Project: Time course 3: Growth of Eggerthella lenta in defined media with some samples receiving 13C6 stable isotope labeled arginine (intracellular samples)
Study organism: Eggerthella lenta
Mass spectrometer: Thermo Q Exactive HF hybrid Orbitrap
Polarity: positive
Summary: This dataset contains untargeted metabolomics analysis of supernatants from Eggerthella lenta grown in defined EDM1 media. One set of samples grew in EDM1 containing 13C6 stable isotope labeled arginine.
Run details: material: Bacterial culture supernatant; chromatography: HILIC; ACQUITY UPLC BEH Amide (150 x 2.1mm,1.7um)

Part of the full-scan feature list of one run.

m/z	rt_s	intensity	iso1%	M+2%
117.1388	481	4.9e4	-	-
103.9557	481	4.8e4	-	-
189.1236	481	7.0e5	10	-
211.1061	481	1.1e5	-	-
159.0267	481	4.7e4	-	-
106.0654	481	4.6e4	-	-
213.1043	481	4.3e4	-	-
261.1450	482	1.3e5	-	-
134.0191	482	1.3e5	-	-
211.9624	482	8.8e4	-	-
228.1053	482	7.4e4	-	-
214.0410	482	6.0e4	-	-
213.9746	482	4.8e4	-	-
169.1383	483	1.2e5	-	-
147.0225	483	8.4e4	-	-
77.0390	483	6.7e5	-	-
182.9855	483	4.4e5	-	-
224.1503	483	1.1e5	-	-
159.9695	483	1.0e5	-	-
73.0843	483	1.0e5	-	-
93.0739	483	8.3e4	-	-
197.1680	483	8.0e4	-	-
177.0694	483	7.8e4	-	-
132.1079	483	5.3e4	-	-
119.0856	484	7.2e4	-	-
147.0767	485	4.0e5	-	-
218.0913	485	5.1e4	-	-
195.1235	485	4.5e4	-	-
121.9663	485	4.4e4	-	-
196.1793	485	1.8e5	-	-
214.1190	485	1.3e5	-	-
197.1686	485	8.3e4	-	-
214.2042	485	5.7e4	-	-
118.0913	485	5.4e4	-	-
159.0268	485	4.8e4	-	-
220.1705	485	4.5e4	-	-
158.1178	486	6.5e5	-	-
60.0446	486	3.3e5	-	-
198.1769	486	2.3e5	-	-
214.0292	486	2.2e5	-	-
226.2169	486	1.6e5	-	-
196.1616	486	1.8e5	-	-
213.2074	486	9.2e4	-	-
368.0583	488	6.2e4	-	-
118.0896	488	5.8e4	-	-
144.9824	488	4.2e5	-	-
214.0640	488	1.6e5	-	-
97.9689	488	1.3e5	-	-
139.0502	488	4.3e4	-	-
60.0446	489	3.4e5	-	-
146.9806	489	2.1e5	-	-
128.1072	489	5.0e4	-	-
138.9956	489	4.6e4	-	-
199.1306	489	4.9e5	-	-
95.0493	489	2.7e5	-	-
163.0538	490	7.9e5	-	-
129.0660	490	3.5e5	-	-
214.1495	490	2.3e5	-	-
132.0657	490	2.2e5	-	-
215.0430	490	2.1e5	-	-
100.0218	490	1.3e5	-	-
177.0695	490	1.2e5	-	-
148.0429	490	1.1e5	-	-
238.0744	490	8.8e4	-	-
174.0876	490	6.6e4	-	-
214.1399	490	6.1e4	-	-
189.1236	491	5.2e5	-	-
214.0353	491	2.2e5	-	-
75.0561	491	6.1e4	-	-
164.0297	491	5.2e5	-	-
232.1409	491	1.4e5	-	-
200.0916	491	8.3e4	-	-
607.0603	491	7.8e4	-	-
438.0796	491	6.8e4	-	-
411.0940	492	4.6e5	-	-
214.1090	492	4.1e5	-	-
293.0436	492	3.5e5	-	-
204.9910	492	2.4e5	-	-
120.4356	492	1.9e5	-	-
433.0760	492	1.7e5	-	-
119.6974	492	1.7e5	-	-
95.0606	492	1.6e5	-	-
436.0843	492	1.6e5	-	-
292.0354	492	1.3e5	-	-
97.0762	492	1.2e5	-	-
85.0286	492	1.2e5	-	-
456.0655	492	1.1e5	-	-
296.1456	492	9.9e4	-	-
214.1271	492	9.5e4	-	-
585.0795	492	7.5e4	-	-
530.1524	492	7.0e4	-	-
197.0899	492	6.9e4	-	-
203.9830	492	6.9e4	-	-
246.0406	492	5.8e4	-	-
78.0423	492	5.4e4	-	-
412.1019	492	4.1e5	18	43
434.0838	492	3.5e5	-	-
333.1485	492	3.4e5	-	-
304.0363	492	2.7e5	-	-
249.0172	492	2.0e5	-	-
315.0254	492	1.7e5	-	-
103.0521	492	1.5e5	-	-
142.9964	492	1.4e5	-	-
98.0602	492	1.4e5	-	-
120.4381	492	1.3e5	-	-
119.6949	492	1.3e5	-	-
416.0973	492	8.1e4	-	-
130.1593	492	6.9e4	-	-
180.0034	492	5.3e4	-	-
265.0315	493	4.7e5	-	-
198.1769	493	2.2e5	-	-
224.0595	493	1.1e5	-	-
116.0658	493	8.4e4	-	-
192.1020	493	7.4e4	-	-
117.0680	493	5.3e4	-	-
120.0566	493	4.8e5	-	-
105.0449	493	2.1e5	-	-
213.2081	493	1.1e5	-	-
170.0965	493	7.5e4	-	-
119.0856	493	7.1e4	-	-
70.0653	494	6.8e5	-	-
182.0816	494	4.5e5	10	-
146.0814	494	1.2e5	-	-
214.9772	494	9.8e4	-	-
184.0722	495	1.1e5	-	-
252.0456	495	7.7e4	-	-
129.0661	495	6.7e5	-	-
169.0587	495	2.8e5	-	-
147.0767	495	2.2e5	-	-
185.0329	495	5.3e4	-	-
218.0914	495	5.0e4	-	-
196.1804	496	1.9e5	-	-
124.0872	496	1.5e5	-	-
305.0701	496	7.0e4	-	-
234.1040	496	6.1e4	-	-
128.1072	496	5.0e4	-	-
198.1769	496	2.1e5	-	-
161.0925	496	1.2e5	-	-
280.2026	496	8.8e4	-	-
134.0814	496	6.7e4	-	-
231.0911	496	6.3e4	-	-
119.0857	496	5.9e4	-	-
606.3701	496	4.4e4	-	-
77.0390	497	6.6e5	-	-
120.0809	497	5.9e5	-	-
122.0814	497	2.3e5	-	-
241.1295	497	1.9e5	-	-
157.1702	497	1.9e5	-	-
106.0864	497	1.1e5	-	-
115.1231	497	6.2e4	-	-
219.0482	497	5.6e4	-	-
304.9579	497	5.5e4	-	-
214.0458	497	4.9e4	-	-
134.1063	497	4.5e4	-	-
195.1227	497	4.3e4	-	-
214.1472	498	3.4e5	14	-
219.9909	498	1.2e5	-	-
125.0712	498	1.0e5	-	-
76.0394	498	2.8e5	-	-
214.0563	498	6.7e4	-	-
90.0551	499	5.1e5	-	-
200.1031	499	1.2e5	-	-
220.1702	499	5.5e4	-	-
139.0504	499	5.5e4	-	-
214.1365	499	4.9e4	-	-
118.0813	499	4.9e4	-	-
214.0401	499	4.7e4	-	-
198.1769	499	2.2e5	-	-
218.1267	499	1.2e5	-	-
157.0974	500	7.6e5	7	-
76.0394	500	6.6e5	-	-
197.0897	500	1.6e5	-	-
239.1114	500	8.9e4	-	-
213.0640	500	7.6e4	-	-
77.0390	500	6.5e5	-	-
158.0814	500	4.7e5	-	-
114.0664	500	2.1e5	-	-
142.0978	500	1.3e5	-	-
140.9969	500	9.0e4	-	-
176.1050	500	8.9e4	-	-
219.0723	500	6.3e4	-	-
139.0868	500	5.2e4	-	-
197.9467	500	5.0e4	-	-
247.1291	501	4.1e5	-	-
196.1837	501	8.6e4	-	-
113.9639	501	8.6e4	-	-
196.1208	501	5.4e4	-	-
169.1013	501	5.4e4	-	-
208.1807	501	4.8e4	-	-
223.1662	502	1.5e5	-	-
174.1280	502	6.7e4	-	-
197.1679	502	9.3e4	-	-
83.0605	502	8.0e4	-	-
214.0314	503	3.1e5	13	-
214.1439	503	1.8e5	-	-
223.9883	503	8.0e4	-	-
241.9723	503	7.7e4	-	-
143.9592	503	6.9e4	-	-
165.0639	503	4.3e4	-	-
250.1778	503	4.3e4	-	-
